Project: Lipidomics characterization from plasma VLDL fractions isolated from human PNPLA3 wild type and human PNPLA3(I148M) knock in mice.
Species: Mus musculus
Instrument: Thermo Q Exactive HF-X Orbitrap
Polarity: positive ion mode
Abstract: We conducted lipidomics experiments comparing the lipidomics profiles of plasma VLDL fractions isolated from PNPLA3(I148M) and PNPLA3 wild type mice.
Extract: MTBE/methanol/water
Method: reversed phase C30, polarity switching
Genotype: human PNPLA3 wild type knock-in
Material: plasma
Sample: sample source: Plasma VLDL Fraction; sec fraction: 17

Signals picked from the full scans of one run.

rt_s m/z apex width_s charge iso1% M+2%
19 261.066 2.5e5 6 - - -
60 313.996 4.0e5 6 - - -
60 272.969 2.6e5 6 - - -
60 256.820 1.8e5 4 - - -
60 314.779 1.8e5 4 - - -
60 432.693 1.4e5 5 - - -
60 254.823 1.3e5 6 - - -
60 372.738 1.2e5 7 - - -
61 355.281 4.9e5 14 1 18 -
61 258.149 4.9e5 6 - - -
61 443.334 4.6e5 8 1 31 -
61 399.308 3.8e5 8 1 22 -
61 208.154 3.3e5 8 - - -
61 487.360 2.6e5 9 1 36 -
61 206.894 2.5e5 4 - - -
61 415.303 2.4e5 7 - - -
61 429.319 2.3e5 14 - - -
61 457.350 2.3e5 5 - - -
61 218.920 2.1e5 5 - - -
61 385.292 2.1e5 9 - - -
61 274.143 1.9e5 6 - - -
61 206.154 1.8e5 21 - - -
61 210.079 1.8e5 6 - - -
61 208.891 1.8e5 4 - - -
61 430.696 1.5e5 6 - - -
61 369.297 1.4e5 14 - - -
61 241.083 1.4e5 6 - - -
61 413.323 1.4e5 6 - - -
61 349.183 1.3e5 6 - - -
61 350.175 1.3e5 7 - - -
61 233.201 1.3e5 6 - - -
61 473.345 1.2e5 11 - - -
61 274.881 1.2e5 4 - - -
61 341.266 3.3e5 13 - - -
61 240.152 1.5e5 19 - - -
61 575.413 1.3e5 10 - - -
61 531.387 1.3e5 10 - - -
61 313.235 1.2e5 32 - - -
62 201.073 2.9e5 11 - - -
62 232.061 1.5e5 7 - - -
62 289.126 1.2e5 7 - - -
62 244.034 1.2e5 6 - - -
63 245.099 3.1e5 7 - - -
63 259.115 2.2e5 8 - - -
63 457.277 2.1e5 13 - - -
63 215.079 1.6e5 28 - - -
63 210.111 1.2e5 10 - - -
63 254.160 1.2e5 11 - - -
63 303.141 1.1e5 7 - - -
64 231.120 5.3e5 11 - - -
64 200.089 4.7e5 8 - - -
64 201.110 4.3e5 9 - - -
64 201.093 3.5e5 9 - - -
64 275.146 3.4e5 11 - - -
64 257.099 3.3e5 6 - - -
64 290.211 2.9e5 11 - - -
64 296.170 2.5e5 8 - - -
64 289.162 1.5e5 17 - - -
64 371.146 1.3e5 9 - - -
64 267.120 1.2e5 11 - - -
64 226.165 1.1e5 6 - - -
65 235.094 4.3e5 7 - - -
65 347.230 3.9e5 9 - - -
65 325.248 3.9e5 8 - - -
65 259.151 2.8e5 10 - - -
65 241.104 2.5e5 9 - - -
65 240.180 2.3e5 15 - - -
65 216.067 2.2e5 11 - - -
65 385.194 2.0e5 12 - - -
65 265.104 1.8e5 15 - - -
66 271.115 2.2e5 11 - - -
66 260.201 2.2e5 13 - - -
66 283.224 1.6e5 19 - - -
66 239.089 1.4e5 11 - - -
66 327.178 1.4e5 15 - - -
66 284.149 1.3e5 8 - - -
66 269.099 1.2e5 7 - - -
66 251.111 1.2e5 22 - - -
66 791.592 1.1e5 11 - - -
67 285.131 4.6e5 13 - - -
67 263.125 1.9e5 15 - - -
67 216.159 1.6e5 13 - - -
67 235.217 1.6e5 8 - - -
67 238.165 1.4e5 14 - - -
67 246.185 1.2e5 13 - - -
67 287.103 1.2e5 4 - - -
67 254.173 1.2e5 10 - - -
67 225.110 1.2e5 10 - - -
68 265.141 3.2e5 10 1 29 -
68 283.152 2.9e5 11 - - -
68 255.120 2.3e5 7 - - -
68 225.189 1.6e5 10 - - -
68 268.212 1.6e5 11 - - -
68 369.188 1.2e5 12 - - -
68 327.141 1.2e5 10 - - -
68 341.157 1.1e5 7 - - -
69 331.208 4.1e5 8 - - -
69 267.157 3.5e5 12 - - -
69 259.094 2.8e5 19 - - -
69 216.196 2.6e5 11 - - -
69 340.136 2.5e5 9 - - -
69 251.125 2.4e5 15 - - -
69 210.170 2.3e5 13 - - -
69 329.193 2.2e5 15 - - -
69 287.183 2.2e5 11 - - -
69 341.136 2.0e5 12 - - -
69 250.165 2.0e5 10 - - -
69 212.164 2.0e5 9 - - -
69 353.280 1.9e5 7 - - -
69 311.146 1.9e5 12 - - -
69 332.236 1.9e5 5 - - -
69 301.162 1.8e5 15 - - -
69 235.130 1.8e5 13 - - -
69 258.170 1.7e5 11 - - -
69 234.185 1.7e5 15 - - -
69 329.157 1.7e5 12 - - -
69 323.146 1.6e5 13 - - -
69 258.206 1.6e5 15 - - -
69 260.186 1.4e5 16 - - -
69 272.155 1.4e5 15 - - -
69 252.157 1.4e5 8 - - -
69 246.170 1.3e5 17 - - -
69 293.136 1.2e5 9 - - -
69 384.295 1.2e5 10 - - -
69 389.251 1.1e5 7 - - -
69 351.178 1.1e5 14 - - -
70 309.167 4.0e5 12 - - -
70 203.091 3.5e5 10 - - -
70 266.173 3.5e5 10 - - -
70 269.173 2.5e5 15 - - -
70 222.146 2.5e5 10 - - -
70 325.162 2.2e5 14 - - -
70 313.162 2.1e5 11 - - -
70 302.196 1.8e5 13 - - -
70 326.253 1.6e5 11 - - -
70 344.237 1.6e5 9 - - -
70 256.154 1.5e5 15 - - -
70 308.207 1.5e5 12 - - -
70 287.146 1.5e5 14 - - -
70 325.198 1.3e5 42 - - -
70 363.285 1.3e5 7 - - -
70 253.128 1.3e5 17 - - -
70 297.131 1.3e5 11 - - -
70 337.162 1.2e5 12 - - -
71 226.180 5.0e5 12 - - -
71 230.175 2.8e5 13 - - -
71 309.227 2.3e5 11 - - -
71 280.176 2.2e5 12 - - -
71 375.262 1.8e5 7 - - -
71 279.157 1.8e5 14 - - -
71 373.220 1.3e5 9 - - -
71 291.157 1.3e5 12 - - -
71 336.201 1.3e5 10 - - -
71 448.337 1.1e5 6 - - -
72 315.084 4.1e5 10 - - -
72 293.196 3.3e5 11 - - -
72 310.223 3.2e5 12 - - -
72 236.162 2.7e5 10 - - -
72 266.196 2.1e5 11 - - -
72 307.151 2.0e5 14 - - -
72 275.110 1.6e5 17 - - -
72 536.243 1.5e5 12 - - -
72 242.175 1.5e5 14 - - -
72 227.164 1.4e5 16 - - -
72 282.228 1.3e5 9 - - -
72 307.188 1.3e5 23 - - -
72 263.162 1.2e5 12 - - -
72 241.179 1.2e5 14 - - -
72 358.207 1.2e5 7 - - -
72 378.212 1.2e5 17 - - -
72 247.154 5.1e5 10 - - -
72 264.180 5.0e5 11 - - -
72 252.217 3.5e5 12 - - -
72 285.167 3.1e5 14 - - -
72 243.156 2.9e5 12 - - -
72 280.212 2.7e5 13 - - -
72 251.164 2.7e5 13 - - -
72 225.149 2.2e5 12 - - -
72 309.131 2.2e5 12 - - -
72 286.237 2.1e5 8 - - -
72 281.173 2.0e5 13 - - -
72 318.191 2.0e5 11 - - -
72 297.167 2.0e5 13 - - -
72 304.175 2.0e5 10 - - -
72 311.183 1.9e5 19 - - -
72 288.195 1.8e5 12 - - -
72 206.118 1.8e5 11 - - -
72 321.166 1.8e5 12 - - -
72 293.172 1.8e5 15 - - -
72 204.175 1.7e5 10 - - -
72 272.185 1.5e5 17 - - -
72 260.149 1.5e5 15 - - -
72 324.238 1.4e5 13 - - -
72 238.201 1.3e5 10 - - -
72 270.155 1.3e5 6 - - -
72 335.183 1.2e5 9 - - -
72 235.165 1.2e5 12 - - -
72 221.149 1.2e5 8 - - -
72 290.196 1.2e5 11 - - -
72 274.216 1.2e5 10 - - -
